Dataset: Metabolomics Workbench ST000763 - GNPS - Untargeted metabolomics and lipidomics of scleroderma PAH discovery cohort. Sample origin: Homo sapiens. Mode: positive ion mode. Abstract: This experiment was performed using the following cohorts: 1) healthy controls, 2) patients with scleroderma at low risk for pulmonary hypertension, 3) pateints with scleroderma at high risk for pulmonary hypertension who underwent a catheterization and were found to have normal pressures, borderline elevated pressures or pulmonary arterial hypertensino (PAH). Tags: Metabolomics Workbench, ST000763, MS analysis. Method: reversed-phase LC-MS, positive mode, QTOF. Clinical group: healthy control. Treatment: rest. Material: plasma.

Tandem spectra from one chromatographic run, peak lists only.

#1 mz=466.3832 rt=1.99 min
131.0875:5 145.1032:4 147.1139:4 149.1322:5 187.1417:6 189.1631:10 209.1484:9 239.1431:5 245.2215:5 259.0118:6 279.2336:28 291.2405:4 343.2637:4 349.2992:6 385.3392:7 389.3393:24 395.3279:14 403.3568:100 413.3411:69 431.3509:66 449.3627:68

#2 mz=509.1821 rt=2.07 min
104.1092:2 129.0105:1 141.0741:2 147.1186:2 159.0757:1 175.0164:2 205.0403:3 223.0531:11 279.1147:2 321.0262:5 335.1837:4 379.1003:4 380.0989:4 397.0461:1 397.0596:7 435.1732:1 436.1557:3 436.1780:2 453.1221:22 453.1539:1 492.2267:11 509.1860:100

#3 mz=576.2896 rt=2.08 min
88.0765:4 88.1134:17 119.0860:40 133.0652:10 263.1281:18 307.1168:5 397.2014:16 411.1802:8 433.1547:9 531.2731:100

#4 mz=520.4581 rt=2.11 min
83.0876:1 100.1135:15 133.0677:1 184.0748:3 239.1507:2 296.2097:1 313.1134:1 421.3546:1 433.1551:1 447.1954:5 460.2080:2 467.3930:1 502.3325:1 503.2523:10 503.3005:1 503.3965:1 503.4221:2 518.8126:1 520.4574:100

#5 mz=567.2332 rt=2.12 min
59.0634:17 567.2411:100

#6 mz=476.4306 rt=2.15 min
83.0869:2 100.1130:25 195.1246:2 295.1952:20 296.1972:39 314.2074:2 355.2102:6 356.2206:18 356.2585:3 377.3225:3 416.2417:2 416.2743:3 476.4293:100

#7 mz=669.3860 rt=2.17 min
59.0680:4 100.1141:6 139.1218:77 295.1862:16 295.2026:4 310.1687:6 531.3835:5 549.2864:10 551.4247:10 551.4509:10 609.2499:5 609.2971:8 609.3823:11 609.4329:8 609.4600:12 616.1863:16 633.4493:33 652.2877:14 669.3813:100

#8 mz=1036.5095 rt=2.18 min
307.1155:5 397.1939:6 411.1771:6 531.2724:100 548.3041:37 1036.5156:23

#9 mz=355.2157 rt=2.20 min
295.1946:100 355.2167:12

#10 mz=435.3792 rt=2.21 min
59.0635:13 80.9512:3 82.9951:2 84.0813:2 85.0384:4 117.0127:9 147.0213:7 165.0303:5 183.0457:6 223.0980:5 229.0011:25 291.2287:6 310.1946:3 352.1869:5 377.1947:28 379.0963:12 379.1206:7 399.3194:16 417.3127:4 417.3393:11 417.3480:5 435.3782:100

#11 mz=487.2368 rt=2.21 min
149.0337:5 151.0464:2 179.0022:2 217.1012:15 235.1086:28 281.0735:17 307.1954:2 430.0898:9 431.1820:3 446.1238:9 487.2419:100

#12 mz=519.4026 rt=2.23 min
131.0834:1 239.1643:6 295.1949:7 301.2181:3 303.2281:6 321.2490:2 355.2239:5 355.2619:2 377.2754:4 389.3394:2 405.2972:2 417.1894:1 420.2074:2 434.1559:3 436.2177:1 459.1934:10 459.2171:1 483.3818:2 501.3964:11 502.2357:4 502.3885:5 519.4031:100

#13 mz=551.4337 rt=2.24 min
119.0862:7 237.1630:4 295.1937:100 491.3035:7 533.4532:6 534.2887:35 551.4319:88

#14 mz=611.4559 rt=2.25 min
279.2324:6 280.2343:10 295.1946:97 524.3716:34 551.4339:100 558.4621:15 576.4682:42 594.4805:37

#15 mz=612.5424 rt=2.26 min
279.2322:13 375.3633:5 391.3578:15 405.3731:11 435.3478:18 541.4645:5 559.4736:56 577.4838:100 595.4929:66

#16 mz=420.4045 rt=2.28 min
88.0770:37 88.1130:100 100.1143:16 149.0199:13 150.0224:6 171.1348:6 171.1407:12 313.0051:49 325.0260:29 325.0432:11 333.2925:11 336.1782:9 337.2186:13 360.2202:9 371.1061:6 385.2915:17 385.3349:15 385.3454:9 403.1459:6 403.3065:34 403.3375:6 420.4043:88

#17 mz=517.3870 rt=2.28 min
133.0617:3 223.0503:9 237.1514:21 271.2050:3 297.1222:3 301.2137:4 350.1855:17 405.1179:18 405.1365:7 461.1844:62 517.3871:100

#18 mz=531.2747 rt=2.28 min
119.0853:46 133.0646:10 235.1502:4 243.1004:2 263.1271:6 307.1189:3 397.1996:7 411.1793:5 531.2709:100

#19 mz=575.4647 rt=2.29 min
59.0629:7 100.1146:11 101.1113:4 119.0873:6 279.2290:4 389.3419:5 406.2156:20 411.1759:22 449.3665:5 455.1670:3 461.3563:10 471.2126:5 471.3489:7 488.2437:15 515.3397:10 539.4509:12 546.3463:4 546.3572:16 557.4272:9 557.4614:27 557.4826:4 575.4665:100

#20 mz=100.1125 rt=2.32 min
53.0421:4 55.0578:100 83.0877:68 100.1146:56

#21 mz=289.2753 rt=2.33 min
59.0666:34 95.0862:14 100.1138:44 169.0179:57 174.1016:19 189.1218:100 189.1412:80 190.1149:80 226.1748:22 271.2071:24 272.2646:96 289.2747:25

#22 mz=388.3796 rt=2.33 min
83.0885:9 100.1138:100 129.0524:6 328.2322:10 353.3412:9 371.2016:5 371.2282:9 371.3242:15 388.3783:78

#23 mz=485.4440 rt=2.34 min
305.2333:10 321.2108:5 324.3274:100 427.3910:66 429.1590:9 485.4428:9

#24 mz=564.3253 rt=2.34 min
100.1126:6 216.1732:3 220.1262:12 223.1480:8 225.0653:4 235.1491:44 237.1635:10 281.1068:4 313.1322:5 331.1470:66 465.2227:20 505.2432:3 564.3262:100

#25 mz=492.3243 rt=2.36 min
86.0988:7 124.9988:5 251.0442:32 251.1985:11 307.1135:41 363.1705:89 409.2159:5 411.1013:12 419.2279:39 419.2505:6 433.2719:9 439.3510:7 475.2931:100 475.3633:10 475.3876:21

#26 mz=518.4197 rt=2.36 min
100.1132:28 104.1059:14 237.1445:21 238.1408:8 238.1550:18 239.1573:7 239.2359:7 313.2750:13 322.2557:11 373.3033:12 433.1553:57 459.2494:100 459.2746:7 459.2915:29 465.3561:21 465.3701:7 483.3657:44 483.3918:7 501.1996:20 501.2278:20 501.3796:20 501.3981:22

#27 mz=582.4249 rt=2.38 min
184.0728:11 506.3595:7 524.3704:100 582.4230:13

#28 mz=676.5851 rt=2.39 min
100.1127:11 184.0734:100 524.3724:6 535.3419:4 559.4807:5 616.1704:47 616.4307:6 617.1677:5 618.4787:10 640.4623:21 676.5871:67

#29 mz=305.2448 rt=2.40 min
100.1108:1 113.0550:5 175.0741:4 235.1648:3 288.1206:4 305.2412:100

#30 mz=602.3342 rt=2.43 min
100.1138:10 262.0518:4 322.2480:1 335.1751:1 341.3110:4 377.0861:8 377.1081:1 433.1558:26 482.1688:1 532.2547:5 542.3622:3 584.3320:3 584.5197:4 602.3413:100
